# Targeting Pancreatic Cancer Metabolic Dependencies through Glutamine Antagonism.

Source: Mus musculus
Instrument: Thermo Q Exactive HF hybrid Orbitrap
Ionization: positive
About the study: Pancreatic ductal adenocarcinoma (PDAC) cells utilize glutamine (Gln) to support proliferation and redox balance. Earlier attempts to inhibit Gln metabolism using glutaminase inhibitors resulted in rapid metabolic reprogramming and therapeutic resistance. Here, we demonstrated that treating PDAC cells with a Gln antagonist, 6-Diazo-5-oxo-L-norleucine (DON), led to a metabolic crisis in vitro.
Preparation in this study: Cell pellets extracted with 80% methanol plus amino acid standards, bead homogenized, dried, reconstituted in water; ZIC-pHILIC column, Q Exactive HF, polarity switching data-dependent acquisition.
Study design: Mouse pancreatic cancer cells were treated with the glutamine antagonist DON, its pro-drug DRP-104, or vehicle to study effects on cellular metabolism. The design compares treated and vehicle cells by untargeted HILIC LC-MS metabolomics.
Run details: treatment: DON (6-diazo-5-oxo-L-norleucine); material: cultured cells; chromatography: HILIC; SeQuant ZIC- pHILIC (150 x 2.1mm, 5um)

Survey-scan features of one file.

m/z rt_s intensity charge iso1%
708.542 152 1.8e5 - -
353.323 152 1.7e5 - -
333.299 152 1.4e5 - -
396.331 152 1.4e5 - -
728.520 152 1.4e5 - -
403.341 152 1.3e5 - -
299.257 152 1.2e5 - -
703.544 152 1.2e5 - -
399.346 152 1.2e5 - -
357.299 152 1.2e5 - -
121.913 152 1.2e5 - -
694.564 152 1.2e5 - -
78.015 152 1.0e5 - -
359.315 152 9.6e4 - -
688.526 152 9.3e4 - -
121.900 152 9.3e4 - -
121.902 152 9.0e4 - -
307.299 152 8.9e4 - -
285.242 152 8.7e4 - -
121.866 152 7.8e4 - -
336.310 152 7.6e4 - -
299.294 152 7.5e4 - -
121.887 152 6.9e4 - -
149.081 152 6.9e4 - -
121.921 152 6.6e4 - -
78.031 152 6.3e4 - -
491.393 152 5.5e4 - -
317.304 154 2.5e5 - -
167.091 154 1.8e5 - -
352.305 154 1.7e5 - -
341.304 154 1.4e5 - -
326.305 154 1.2e5 - -
748.579 154 1.2e5 - -
291.252 154 1.2e5 - -
551.389 154 1.1e5 - -
438.405 154 1.1e5 - -
740.520 154 9.5e4 - -
121.898 154 9.1e4 - -
335.313 154 8.9e4 - -
487.359 154 8.8e4 - -
388.341 154 7.7e4 - -
212.201 154 7.5e4 - -
97.101 154 6.5e4 - -
78.010 154 6.5e4 - -
78.020 154 6.3e4 - -
480.388 154 6.3e4 - -
121.915 156 2.5e5 - -
335.279 156 1.6e5 - -
727.545 156 1.3e5 - -
289.273 156 7.8e4 - -
452.394 156 7.3e4 - -
281.247 156 6.9e4 - -
378.320 156 6.1e4 - -
355.288 156 6.1e4 - -
753.560 158 1.7e5 - -
705.588 158 1.6e5 - -
379.283 158 1.2e5 - -
437.346 158 1.2e5 - -
700.525 158 1.2e5 - -
411.307 158 1.1e5 - -
385.291 158 1.0e5 - -
500.378 158 9.3e4 - -
387.193 158 8.8e4 - -
78.026 158 8.2e4 - -
349.294 158 7.4e4 - -
391.202 158 5.4e4 - -
78.023 159 2.5e5 - -
78.000 159 2.3e5 - -
228.232 159 2.3e5 - -
278.247 159 2.1e5 - -
78.012 159 2.1e5 - -
581.307 159 1.4e5 - -
361.294 159 1.2e5 - -
308.294 159 1.2e5 - -
307.190 159 1.2e5 - -
308.279 159 1.1e5 - -
396.310 159 7.6e4 - -
429.297 159 7.0e4 - -
315.289 159 6.8e4 - -
526.312 161 2.3e5 - -
601.333 161 1.7e5 - -
294.206 161 1.6e5 - -
280.263 161 1.5e5 - -
442.336 161 1.3e5 - -
350.326 161 1.2e5 - -
257.266 161 1.1e5 - -
263.200 161 9.6e4 - -
463.362 161 8.9e4 - -
363.289 161 8.8e4 - -
261.242 161 8.4e4 - -
279.231 161 8.2e4 - -
295.226 161 7.3e4 - -
465.316 161 6.6e4 - -
203.106 161 6.4e4 - -
329.004 163 2.2e5 - -
221.117 163 1.8e5 - -
140.011 163 1.0e5 - -
303.231 163 9.0e4 - -
296.258 163 8.0e4 - -
546.354 163 7.9e4 - -
271.226 163 7.9e4 - -
331.001 163 7.6e4 - -
83.086 163 5.6e4 - -
239.127 165 2.0e5 - -
78.012 165 1.8e5 - -
78.000 165 1.8e5 - -
311.185 165 1.5e5 - -
277.179 165 1.5e5 - -
121.849 165 7.2e4 - -
335.221 165 5.3e4 - -
583.323 166 2.1e5 1 41
384.295 166 2.0e5 - -
367.268 166 1.4e5 - -
214.180 166 1.4e5 - -
328.211 166 1.3e5 - -
255.122 166 1.2e5 - -
81.070 166 8.8e4 - -
209.153 166 6.9e4 - -
121.915 168 2.4e5 - -
464.312 168 2.3e5 - -
193.159 168 2.2e5 - -
78.001 168 1.8e5 - -
256.227 168 1.6e5 - -
367.132 168 1.2e5 - -
506.359 168 1.1e5 - -
295.190 168 9.9e4 - -
552.401 168 9.6e4 - -
249.185 168 7.2e4 - -
555.292 168 7.1e4 - -
483.326 168 6.6e4 - -
78.023 169 2.3e5 - -
95.086 169 2.1e5 - -
163.075 169 1.5e5 - -
204.087 169 1.5e5 - -
91.055 169 1.5e5 - -
78.014 169 1.4e5 - -
502.291 169 8.1e4 - -
116.053 169 7.6e4 - -
78.003 169 6.1e4 - -
149.132 169 5.3e4 - -
780.587 169 5.2e4 - -
200.201 171 2.2e5 - -
118.065 171 1.9e5 - -
211.169 171 1.8e5 - -
175.148 171 1.5e5 - -
151.096 171 9.1e4 - -
171.138 171 9.1e4 - -
510.391 172 2.5e5 1 39
139.135 172 9.2e4 - -
544.337 172 8.7e4 - -
341.041 172 8.4e4 - -
232.169 172 6.8e4 - -
225.148 172 6.4e4 - -
326.253 172 6.3e4 - -
217.122 172 5.3e4 - -
276.138 174 2.5e5 - -
480.343 174 2.2e5 1 39
466.328 174 2.1e5 1 29
192.138 174 2.0e5 - -
109.101 174 1.7e5 - -
434.339 174 1.5e5 - -
163.112 174 1.4e5 - -
520.339 174 1.2e5 - -
510.354 174 9.6e4 - -
599.318 174 8.6e4 - -
224.185 174 7.7e4 - -
217.107 174 7.5e4 - -
199.180 174 7.0e4 - -
468.344 174 7.0e4 - -
200.164 174 6.7e4 - -
429.297 174 6.5e4 - -
235.132 174 5.0e4 - -
317.189 175 1.9e5 - -
163.133 175 1.9e5 - -
172.169 175 1.4e5 - -
556.396 175 1.4e5 1 32
454.292 175 1.3e5 - -
279.061 175 1.2e5 - -
321.196 175 1.1e5 - -
187.126 175 8.0e4 - -
89.060 175 7.6e4 - -
119.086 175 7.1e4 - -
213.094 175 6.5e4 - -
242.211 175 5.8e4 - -
440.313 177 1.3e5 - -
121.896 177 1.3e5 - -
240.195 177 7.7e4 - -
112.076 177 7.6e4 - -
128.053 178 9.8e4 - -
337.237 178 7.2e4 - -
204.105 178 5.1e4 - -
357.955 178 4.9e4 - -
121.869 179 1.8e5 - -
177.127 179 7.7e4 - -
173.165 179 7.0e4 - -
582.411 179 6.0e4 - -
211.133 181 8.4e4 - -
452.276 181 6.1e4 - -
198.185 182 2.4e5 - -
88.022 182 2.2e5 - -
